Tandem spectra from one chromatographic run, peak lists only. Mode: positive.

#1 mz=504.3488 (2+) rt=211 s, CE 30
123.1174 69
140.1440 98
202.1077 83
284.1860 45
341.2431 100
454.8049 40
485.2857 50
504.3516 64
824.5348 53
999.8196 38

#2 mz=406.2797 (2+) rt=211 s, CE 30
87.0444 11
102.0915 100
123.1170 43
144.1020 64
146.1180 18
202.1080 20
284.1864 12
585.3762 18
586.3751 11
629.3997 26

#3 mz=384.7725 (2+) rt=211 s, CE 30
102.0915 100
123.1171 23
169.9887 8
186.6289 10
202.1085 25
234.1790 14
265.4933 9
302.1978 9
585.3758 32
716.1458 10

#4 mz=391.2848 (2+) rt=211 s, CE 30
106.0501 12
106.5361 11
117.0532 15
149.0232 100

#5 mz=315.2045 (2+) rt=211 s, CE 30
81.0702 13
102.0917 100
106.0429 12
123.1172 47
184.1316 13
203.7895 12
234.1769 14
236.6324 12
346.1471 31
446.2430 16

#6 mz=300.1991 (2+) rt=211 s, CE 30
85.0648 27
123.1169 48
143.0942 85
159.0654 31
193.1387 25
202.1076 64
216.1233 100
250.1546 56
302.1964 23
459.2702 29

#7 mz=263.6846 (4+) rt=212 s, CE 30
123.1170 100
143.0943 46
145.0499 22
193.1388 66
193.6403 18
202.1078 89
245.1507 14
284.1862 14
302.1967 49
345.2387 19

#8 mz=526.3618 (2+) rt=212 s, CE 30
123.1170 82
184.1698 73
202.1076 75
334.7284 81
375.7676 100
476.3185 63
485.2860 53
526.3622 71
585.3754 62
868.5535 78

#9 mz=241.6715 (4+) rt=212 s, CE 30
102.0919 28
116.6115 32
123.1172 100
140.1443 36
171.1262 87
202.1082 58
204.0399 26
258.1703 59
517.4888 30
779.9119 27

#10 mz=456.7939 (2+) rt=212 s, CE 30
102.0912 100
103.2361 17
123.1172 65
159.2014 16
193.1368 20
202.1085 57
246.1343 53
284.1859 25
406.7512 30
485.2858 17

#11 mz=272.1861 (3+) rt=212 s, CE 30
102.0917 38
123.1167 68
140.1437 13
193.1391 14
202.1073 17
215.1528 19
231.0708 10
272.1868 100
302.1971 12
346.2262 12

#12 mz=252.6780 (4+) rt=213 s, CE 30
114.5654 13
123.1170 100
140.1429 18
143.0942 24
145.0500 15
171.1256 63
193.1386 36
202.1077 79
258.1703 47
302.1948 17

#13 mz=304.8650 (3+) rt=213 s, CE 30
102.0917 100
123.1171 99
143.0943 51
145.0501 24
193.1385 33
202.1078 91
246.1337 37
253.8798 26
302.1969 38
346.1544 22

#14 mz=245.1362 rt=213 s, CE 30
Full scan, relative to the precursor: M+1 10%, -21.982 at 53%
86.0966 65
163.8648 11
189.7977 10
197.7662 9
245.1361 100

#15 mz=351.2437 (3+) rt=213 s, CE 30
123.1171 83
184.1339 19
193.1388 86
202.1078 100
284.1860 26
284.6838 23
302.1969 43
334.7285 36
485.2870 19
585.3756 22

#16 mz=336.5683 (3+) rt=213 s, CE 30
123.1171 83
140.1437 25
171.1255 76
171.6280 18
184.1341 16
193.1387 34
202.1078 100
258.1710 37
284.1865 20
312.7161 22

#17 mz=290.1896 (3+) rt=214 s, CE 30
102.0915 37
123.1174 91
145.0505 39
168.0142 25
202.1085 100
292.5410 25
387.9533 25
511.4718 31
766.3445 28
793.2294 28

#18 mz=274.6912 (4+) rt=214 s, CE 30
114.5654 18
121.0286 17
123.1172 100
143.0943 56
145.0498 30
193.1387 39
202.1079 94
215.1532 25
302.1963 27
346.2254 19

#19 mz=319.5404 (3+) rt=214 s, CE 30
102.0918 77
123.1173 100
143.0950 42
193.1391 54
202.1092 51
262.3420 37
302.1960 36
438.0750 36
919.7446 37
944.3152 40

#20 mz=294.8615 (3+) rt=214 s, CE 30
123.1168 67
143.0941 70
162.0772 15
184.1336 19
202.1079 100
216.1233 50
245.1510 20
250.1538 30
250.6571 17
302.1957 28

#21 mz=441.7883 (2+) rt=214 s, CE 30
123.1171 44
184.1339 25
202.1078 50
216.1234 100
234.1780 26
284.6836 67
285.1847 31
334.7281 42
485.2877 25
585.3725 30

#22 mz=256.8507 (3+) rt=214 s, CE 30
84.0288 21
102.0913 100
123.1171 75
149.0147 24
193.1386 55
202.1075 42
302.1954 34
331.3971 24
345.2345 22
587.6948 22

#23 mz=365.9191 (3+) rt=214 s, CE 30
123.1173 88
131.0978 52
164.2382 39
175.0075 37
193.1378 42
202.1080 100
206.0992 47
747.1523 47

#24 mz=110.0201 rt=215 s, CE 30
42.0339 20
68.9934 3
77.9988 48
86.0065 3
87.0041 100
88.0042 12
98.0144 4
99.0135 3
107.0198 3
110.0201 18

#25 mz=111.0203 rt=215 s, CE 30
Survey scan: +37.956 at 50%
42.0339 21
77.9988 34
78.9987 2
87.0041 100
88.0043 29
89.0020 6
96.0095 4
97.0097 9
98.0073 2
99.0136 2

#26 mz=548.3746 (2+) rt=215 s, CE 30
122.8222 54
123.1170 90
202.1075 89
284.1880 82
357.2438 77
375.7693 77
397.7816 82
498.3341 69
629.4057 76
912.5903 100

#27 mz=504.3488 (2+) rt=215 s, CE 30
123.1171 74
140.1435 99
202.1079 82
284.1856 47
334.7282 75
341.2441 100
353.7534 40
485.2885 49
504.3489 39
585.3758 57

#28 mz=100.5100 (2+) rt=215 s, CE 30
55.0544 23
56.9651 19
59.0603 100
62.7572 15
67.5103 21
70.0126 33
79.0176 71
88.0231 21
89.0341 15
111.9325 15

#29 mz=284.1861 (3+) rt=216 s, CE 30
114.5654 17
123.1171 66
143.0943 100
143.5959 12
145.0500 12
184.1335 21
202.1078 86
227.1394 15
245.1503 22
402.2129 12

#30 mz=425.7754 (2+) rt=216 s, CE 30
123.1171 49
143.0948 12
184.1336 48
202.1072 45
264.6694 13
284.6837 100
285.1847 44
384.7350 44
385.2358 17
425.7753 32

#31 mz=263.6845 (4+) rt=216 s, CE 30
123.1171 100
143.0943 42
145.0497 16
193.1388 69
193.6402 18
202.1077 86
245.1501 12
302.1967 50
324.2184 11
345.2391 23

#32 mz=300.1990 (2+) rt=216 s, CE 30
81.0700 37
102.0915 71
123.1172 92
143.0944 100
184.1352 38
193.1386 42
202.1083 83
213.1381 33
216.1228 63
245.1503 35

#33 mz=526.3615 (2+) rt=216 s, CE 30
123.1170 80
184.1699 63
202.1078 80
334.7284 79
375.7675 100
385.2710 49
485.2859 61
526.3624 64
585.3760 56
868.5541 86

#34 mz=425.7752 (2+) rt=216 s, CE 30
123.1171 51
143.0944 15
184.1331 40
202.1078 52
284.6840 100
285.1844 42
384.7377 38
385.2364 24
425.7763 30
528.3291 16

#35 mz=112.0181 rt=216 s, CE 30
42.0339 21
78.9987 6
79.9970 4
88.0043 100
89.0020 53
97.0096 29
98.0073 16
100.0128 5
101.0111 4
112.0182 3

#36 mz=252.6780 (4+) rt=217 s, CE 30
123.1171 100
140.1440 21
143.0947 27
145.0501 20
171.1259 57
193.1389 41
202.1078 69
258.1698 37
301.2150 11
302.1985 15

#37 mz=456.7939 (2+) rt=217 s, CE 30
102.0915 100
123.1173 17
128.1072 4
202.1083 12
243.9259 4
346.1512 8
385.2722 8
729.4196 18
730.4198 8
881.0194 5

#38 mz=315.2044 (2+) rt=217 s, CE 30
81.0701 10
102.0915 100
103.0947 5
123.1170 29
128.1076 4
164.6102 4
193.1391 6
202.1064 7
446.2401 19
447.2423 5

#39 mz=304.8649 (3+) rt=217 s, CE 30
102.0915 100
123.1172 44
145.0496 19
193.1386 29
202.1075 35
265.1616 9
302.1964 15
345.2397 10
346.1512 16
446.2389 10

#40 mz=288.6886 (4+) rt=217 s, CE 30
123.1174 100
143.0947 75
202.1085 94
229.4518 23
684.3032 22

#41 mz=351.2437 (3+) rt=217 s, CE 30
123.1170 91
193.1389 88
202.1077 100
234.1779 25
284.1862 24
284.6845 23
302.1969 46
334.7284 44
485.2870 23
585.3787 25

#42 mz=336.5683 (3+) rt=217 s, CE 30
123.1172 73
140.1439 30
171.1257 53
171.6278 16
193.1388 30
202.1075 100
258.1703 27
284.1855 21
284.6858 17
312.7164 29

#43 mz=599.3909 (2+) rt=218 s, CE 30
128.1073 6
159.0655 6
184.1702 12
202.1080 15
216.1232 100
298.2030 23
302.1978 17
385.2689 23
416.2288 8
599.3906 79

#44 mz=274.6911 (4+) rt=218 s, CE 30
114.5652 15
123.1170 100
143.0943 41
145.0498 21
193.1390 37
202.1077 74
215.1519 32
302.1971 29
345.2410 14
346.2227 16

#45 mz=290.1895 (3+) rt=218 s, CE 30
102.0913 100
123.1174 81
140.1436 25
171.1257 36
193.1378 30
202.1078 64
258.1730 30
302.1956 25
346.1527 24
402.2165 29

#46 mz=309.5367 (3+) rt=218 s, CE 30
114.5651 61
123.1175 56
143.0947 100
148.5077 27
188.8038 27
190.1249 29
197.4015 27
202.1083 59
414.7390 33

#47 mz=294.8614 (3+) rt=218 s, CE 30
102.0914 92
123.1170 100
143.0943 57
159.0659 15
193.1387 55
202.1077 88
216.1233 62
302.1965 43
324.2174 14
345.2387 21

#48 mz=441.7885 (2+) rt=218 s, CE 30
102.0915 100
123.1170 45
202.1078 32
216.1235 62
234.1776 15
284.1859 21
334.7286 26
485.2858 23
585.3733 16
699.4077 13

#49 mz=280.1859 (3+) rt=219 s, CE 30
123.1171 100
140.1438 35
143.0944 48
145.0493 16
149.0234 19
159.0657 15
171.1257 59
202.1078 86
216.1237 50
258.1705 77

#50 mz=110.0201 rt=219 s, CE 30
42.0339 19
77.9988 48
86.0065 4
87.0040 100
88.0042 11
90.0083 3
98.0144 3
99.0133 3
107.0197 3
110.0201 22

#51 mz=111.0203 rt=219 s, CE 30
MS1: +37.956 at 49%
42.0339 18
77.9988 34
78.9989 2
87.0041 100
88.0043 25
89.0019 7
96.0094 4
97.0097 8
99.0135 3

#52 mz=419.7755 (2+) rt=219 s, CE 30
123.1170 78
140.1436 37
202.1078 88
212.1655 33
216.1237 100
312.7149 96
313.2157 39
341.2456 24
485.2855 24
541.3494 29

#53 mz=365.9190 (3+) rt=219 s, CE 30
123.1170 100
143.0937 31
146.1180 40
184.1341 52
193.1398 46
202.1089 90
215.1507 32
285.1832 27
356.7429 26
585.3774 30

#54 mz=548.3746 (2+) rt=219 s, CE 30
123.1170 81
146.1178 100
202.1077 69
356.7419 67
397.7800 82
498.3329 48
548.3766 73
629.4018 57
912.5820 85
913.5804 47

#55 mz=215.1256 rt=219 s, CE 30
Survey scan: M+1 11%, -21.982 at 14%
99.0445 11
102.0914 13
159.0656 16
215.1258 100

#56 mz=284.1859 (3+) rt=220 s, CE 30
114.5658 10
123.1170 54
143.0943 54
145.0500 24
184.1335 17
202.1076 100
227.1399 10
243.1468 26
243.6487 9
245.1499 13

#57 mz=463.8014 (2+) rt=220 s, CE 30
102.0916 48
123.1175 60
159.0665 21
202.1078 28
216.1227 100
256.1909 33
284.1862 20
306.6976 24
356.7421 61
629.4066 26

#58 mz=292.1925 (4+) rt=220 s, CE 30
123.1170 90
143.0943 58
184.1334 22
193.1386 29
202.1078 100
216.1236 39
245.1499 19
250.1551 22
302.1964 26
402.2118 21

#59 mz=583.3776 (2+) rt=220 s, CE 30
123.1175 25
184.1704 24
185.9622 22
202.1078 46
216.1232 100
246.3168 17
284.1877 17
284.6846 22
307.0361 14

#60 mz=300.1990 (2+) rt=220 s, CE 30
81.0699 17
102.0915 91
123.1170 62
193.1388 100
193.6404 18
202.1078 72
216.1234 32
302.1964 17
324.2177 19
416.2287 11

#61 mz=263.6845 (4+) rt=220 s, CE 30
123.1171 100
143.0944 43
145.0499 19
193.1390 77
193.6405 15
202.1078 84
245.1499 17
284.1853 13
302.1962 46
345.2371 20

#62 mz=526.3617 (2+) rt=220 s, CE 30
123.1171 83
184.1696 62
202.1077 75
284.1856 49
334.7281 73
375.7673 100
485.2862 51
526.3620 64
585.3751 66
868.5531 90

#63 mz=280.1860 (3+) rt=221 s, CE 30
114.5654 14
123.1171 100
140.1434 22
143.0944 33
145.0504 14
171.1256 53
171.6282 18
202.1076 83
216.1231 40
258.1707 38

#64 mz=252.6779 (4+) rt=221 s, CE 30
123.1170 100
140.1438 27
143.0945 32
145.0491 18
171.1260 68
193.0862 14
193.1393 41
202.1074 87
258.1702 45
302.1980 32

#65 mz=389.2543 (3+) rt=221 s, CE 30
123.1167 61
143.0944 65
184.1333 42
193.1391 41
202.1084 100
216.1239 90
250.1565 35
284.6854 54
334.7281 38
384.7332 29

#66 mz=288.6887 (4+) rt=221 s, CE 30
123.1172 73
134.2637 28
140.1445 24
143.0944 40
145.0503 39
193.1392 35
202.1081 100
243.0665 31
258.1725 32
324.2171 22

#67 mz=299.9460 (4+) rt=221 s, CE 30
143.0941 22
145.0497 17
193.1391 100
193.6404 23
202.1081 81
203.1127 16
216.1258 16
302.1972 25
324.2167 19
547.5798 13

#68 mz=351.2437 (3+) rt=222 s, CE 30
123.1171 93
184.1336 22
193.1387 94
202.1078 100
284.1855 28
284.6833 26
302.1967 46
334.7285 43
485.2858 26
585.3758 28

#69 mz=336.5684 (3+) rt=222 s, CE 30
123.1168 80
140.1442 45
171.1262 51
171.6282 27
193.1389 22
202.1075 100
258.1697 34
312.7148 23
334.7293 19
485.2953 18

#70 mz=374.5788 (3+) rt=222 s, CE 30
123.1171 75
143.0939 28
171.1265 68
202.1080 100
216.1241 50
258.1711 42
284.6837 20
312.7166 29
456.5654 19
1122.2358 19

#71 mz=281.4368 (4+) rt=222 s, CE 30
123.1171 100
140.1435 20
143.0947 36
171.1257 70
171.6277 10
202.1082 100
216.1239 31
245.1508 13
258.1708 35
301.2157 12

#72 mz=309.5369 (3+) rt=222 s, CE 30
102.0915 73
123.1170 100
143.0941 35
165.1076 31
202.1080 59
215.1519 30
216.1235 40
246.1336 36
302.1967 25
346.2225 20

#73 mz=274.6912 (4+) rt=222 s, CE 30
123.1171 100
143.0945 39
145.0502 21
164.6104 16
193.1388 23
202.1081 52
215.1523 30
246.1331 16
302.1973 39
346.2243 17

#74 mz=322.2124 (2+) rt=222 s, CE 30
102.0916 50
123.1171 100
146.1180 66
159.0656 34
165.1073 73
202.1077 27
215.1522 49
216.1235 92
246.1338 23
346.2230 63

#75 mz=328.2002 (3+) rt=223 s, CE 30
113.4463 11
123.1169 60
139.3005 10
143.0940 51
145.0500 12
159.0662 12
202.1080 100
216.1232 29
243.1475 19
265.8061 11

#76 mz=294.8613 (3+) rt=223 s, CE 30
102.0918 49
123.1172 100
140.1442 26
143.0947 43
159.0664 22
193.1399 47
202.1076 85
216.1236 63
258.1713 24
345.2399 26

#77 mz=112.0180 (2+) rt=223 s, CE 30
88.0043 100
88.5031 21
89.0020 53
90.5070 7
97.0095 30
98.0074 17
99.5123 48
100.5100 28
115.9645 10
133.9750 8

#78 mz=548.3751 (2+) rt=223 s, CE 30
123.1172 95
146.1179 91
184.1698 62
202.1079 77
356.7396 66
380.0848 48
397.7803 63
548.3734 76
629.3994 54
912.5829 100

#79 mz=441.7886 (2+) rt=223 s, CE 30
102.0920 100
112.1248 27
119.1937 25
123.1173 55
202.1088 49
216.1234 74
234.1785 26
284.1874 44
485.2871 28
607.2222 29

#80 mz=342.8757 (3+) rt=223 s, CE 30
123.1172 98
143.0947 100
145.0506 27
156.6006 23
184.1344 30
202.1071 87
216.1237 45
245.1491 28
246.1340 35
332.3923 22

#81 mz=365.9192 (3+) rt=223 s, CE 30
123.1172 100
133.3648 30
146.1188 34
154.2855 31
193.1395 98
202.1078 87
211.9114 29
284.1877 35
395.8943 28
981.8112 30

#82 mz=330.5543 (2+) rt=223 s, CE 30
79.7398 42
153.5577 53
174.9687 61
212.5013 37
241.0149 100
265.0968 40
274.0305 52
286.0326 56
466.9924 39

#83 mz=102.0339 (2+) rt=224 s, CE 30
56.9649 23
58.5047 9
59.0605 4
67.5100 17
70.0127 35
76.5153 5
79.0180 100
81.5208 5
88.0232 24
90.5260 14

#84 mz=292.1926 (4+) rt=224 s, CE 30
123.1171 91
143.0944 66
145.0497 23
184.1338 19
193.1388 48
202.1078 100
216.1237 38
245.1499 17
250.1545 20
302.1979 28

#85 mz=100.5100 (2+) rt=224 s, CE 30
45.8822 12
53.6195 13
55.0543 16
56.9649 17
59.0605 73
60.0444 12
67.5101 18
70.0124 30
79.0179 100
170.2458 14

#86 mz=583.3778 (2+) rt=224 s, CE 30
123.1170 39
202.1078 38
216.1234 100
284.1856 19
284.6839 20
285.1829 21
325.7229 19
334.7282 21
375.7674 21
485.2866 28

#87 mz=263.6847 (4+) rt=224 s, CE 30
123.1171 100
143.0943 47
145.0498 18
193.1388 80
193.6408 17
202.1078 81
284.1856 13
302.1966 46
324.2175 16
345.2384 21

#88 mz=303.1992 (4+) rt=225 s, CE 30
145.0500 51
194.4135 50
202.1085 100
207.0065 53
215.1515 68
216.1233 62
224.4930 50
346.2252 55
361.4352 52
504.0694 57

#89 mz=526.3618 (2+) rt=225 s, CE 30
123.1171 76
184.1699 74
202.1078 81
284.1872 45
334.7277 56
375.7680 100
376.2682 47
526.3634 50
585.3796 50
868.5587 84

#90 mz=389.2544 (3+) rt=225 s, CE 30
123.1170 84
143.0943 41
184.1337 35
193.1384 34
202.1078 100
216.1234 70
284.1861 31
284.6838 40
285.1850 25
302.1965 21

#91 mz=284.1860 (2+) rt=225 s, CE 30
81.0699 22
123.1170 70
145.0499 18
162.0769 13
202.1077 100
243.1467 81
243.6490 23
284.1866 46
324.2197 10
445.2552 24

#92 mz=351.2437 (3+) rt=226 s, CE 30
123.1171 82
143.0943 45
193.1388 54
202.1078 100
216.1234 24
284.1861 20
284.6840 18
302.1967 31
334.7286 25
585.3766 18

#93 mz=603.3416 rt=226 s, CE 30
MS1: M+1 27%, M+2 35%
189.9121 16
202.1085 34
268.8167 16
485.2846 56
567.3646 100
568.3701 33

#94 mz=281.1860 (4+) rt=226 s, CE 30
123.1171 100
143.0944 57
145.0493 19
171.1267 46
202.1078 91
216.1233 36
245.1502 23
258.1692 39
348.5023 15
765.6784 16

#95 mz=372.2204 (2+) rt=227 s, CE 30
123.1173 71
129.0551 19
143.0942 100
143.5956 22
159.0662 30
202.1082 49
216.1232 85
246.1347 54
250.1559 34
422.1308 14

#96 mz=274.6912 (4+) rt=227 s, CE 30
121.0057 26
123.1170 87
143.0946 40
171.8059 29
193.1385 50
193.4327 26
197.0455 27
202.1081 100
215.1525 32
525.5578 23

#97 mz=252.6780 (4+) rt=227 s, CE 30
115.0725 22
123.1170 100
143.0957 22
155.9753 29
171.1261 69
193.1390 26
202.1082 96
258.1712 43
522.3655 24
651.2735 22

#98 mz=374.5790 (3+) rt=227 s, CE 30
123.1172 62
140.1440 36
171.1263 83
202.1087 100
216.1246 40
258.1703 53
284.6877 30
312.7155 44
522.3227 29
998.0439 33

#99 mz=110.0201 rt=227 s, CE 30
42.0339 20
68.9934 3
77.9988 47
86.0065 3
87.0041 100
88.0043 11
90.0082 3
98.0144 4
99.0134 3
110.0201 29

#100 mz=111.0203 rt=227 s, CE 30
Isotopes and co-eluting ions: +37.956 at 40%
42.0340 20
77.9989 38
87.0042 100
88.0043 27
89.0020 7
96.0096 4
97.0097 7
99.0136 3

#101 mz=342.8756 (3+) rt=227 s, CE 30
123.1171 100
143.0945 90
145.0497 22
159.0654 22
184.1340 20
202.1081 69
215.1154 27
216.1237 55
245.1487 20
346.1504 43

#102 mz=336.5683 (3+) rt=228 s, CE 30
109.9600 29
123.1174 74
171.1257 70
180.1632 24
193.1392 30
202.1081 100
258.1718 35
527.3462 29
728.4154 31

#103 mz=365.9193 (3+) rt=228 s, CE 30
123.1168 100
173.2548 40
193.1392 49
202.1089 87
209.3961 43
215.1507 42
284.6828 43
553.1574 46
1049.7078 46

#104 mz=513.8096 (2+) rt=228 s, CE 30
123.1171 100
202.1087 32
216.1235 99
284.1871 40
284.6847 30
346.1526 33
360.1695 38
629.3287 42
650.0226 29
729.4147 35

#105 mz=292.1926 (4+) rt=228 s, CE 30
123.1170 92
143.0943 82
145.0501 22
184.1331 17
193.1390 49
202.1077 100
216.1234 45
245.1510 20
250.1539 18
302.1970 29

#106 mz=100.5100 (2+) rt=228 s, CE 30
59.0605 100
59.7686 12
67.5102 17
70.0127 41
79.0180 75
79.7003 13
85.2027 14
88.0237 24
90.5263 21
176.5515 13

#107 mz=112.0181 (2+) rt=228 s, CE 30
88.0043 100
88.5030 23
89.0020 49
90.5069 10
97.0097 28
98.0073 14
99.5124 51
100.5101 29
115.9641 11
133.9748 8

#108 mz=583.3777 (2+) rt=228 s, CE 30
123.1171 42
184.1698 19
202.1078 36
216.1235 100
284.1862 22
285.1838 22
325.7224 19
334.7287 20
375.7672 28
485.2874 25

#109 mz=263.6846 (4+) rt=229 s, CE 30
123.1171 100
143.0944 50
145.0498 22
193.1389 77
193.6407 20
202.1079 83
245.1500 14
302.1965 48
324.2174 14
345.2389 24

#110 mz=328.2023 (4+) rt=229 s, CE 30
143.0943 81
145.0500 37
193.1393 21
202.1081 100
215.1156 33
216.1238 65
243.1471 24
258.1704 31
346.1508 50
402.2138 23

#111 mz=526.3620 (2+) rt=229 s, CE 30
123.1169 68
184.1706 57
202.1082 61
284.1864 48
334.7294 86
375.7663 100
485.2859 54
526.3638 46
585.3771 60
868.5477 83

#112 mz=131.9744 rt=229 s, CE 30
42.0340 5
75.0785 3
86.0965 100
88.0046 11
89.0026 3
89.9402 5
97.0093 3
98.0076 3
107.9504 3
111.0206 5

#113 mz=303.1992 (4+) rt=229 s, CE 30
143.0949 62
183.4411 46
202.1073 100
203.1102 46
215.1508 44
220.8873 47
228.1234 54
296.8459 44
622.8427 54

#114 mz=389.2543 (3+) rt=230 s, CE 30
123.1173 84
143.0946 36
159.0656 22
193.1389 43
202.1079 100
216.1231 67
284.6841 59
285.1862 32
302.1986 23
485.2858 22

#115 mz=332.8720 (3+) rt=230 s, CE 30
114.5654 14
123.1170 81
143.0942 71
159.0656 25
184.1343 15
202.1078 85
216.1235 100
245.1507 17
250.1529 24
416.2281 31

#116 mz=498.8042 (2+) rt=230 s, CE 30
123.1172 33
159.0657 14
202.1083 27
216.1233 100
284.1869 15
284.6838 26
285.1842 14
391.7445 14
485.2857 14
699.4103 11

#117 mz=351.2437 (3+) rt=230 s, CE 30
123.1172 94
193.1391 74
202.1073 100
234.1787 23
284.1848 20
285.1842 23
302.1975 40
334.7274 31
485.2822 24
585.3749 21

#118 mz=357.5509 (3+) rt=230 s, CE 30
123.1170 100
202.1075 53
315.7511 38
353.9629 37
390.1819 41
576.1195 38
895.7392 39
919.9594 44

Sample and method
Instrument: Thermo Orbitrap Exploris 120
Method: positive ion mode
Group: thermophile
Material: sterilized milk culture
Strain: isolate CR2
Treatment: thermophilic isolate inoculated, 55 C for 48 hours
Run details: chromatography: Reversed phase; ACQUITY UPLC HSS T3 (150 x 2.1mm,1.8um)
Title: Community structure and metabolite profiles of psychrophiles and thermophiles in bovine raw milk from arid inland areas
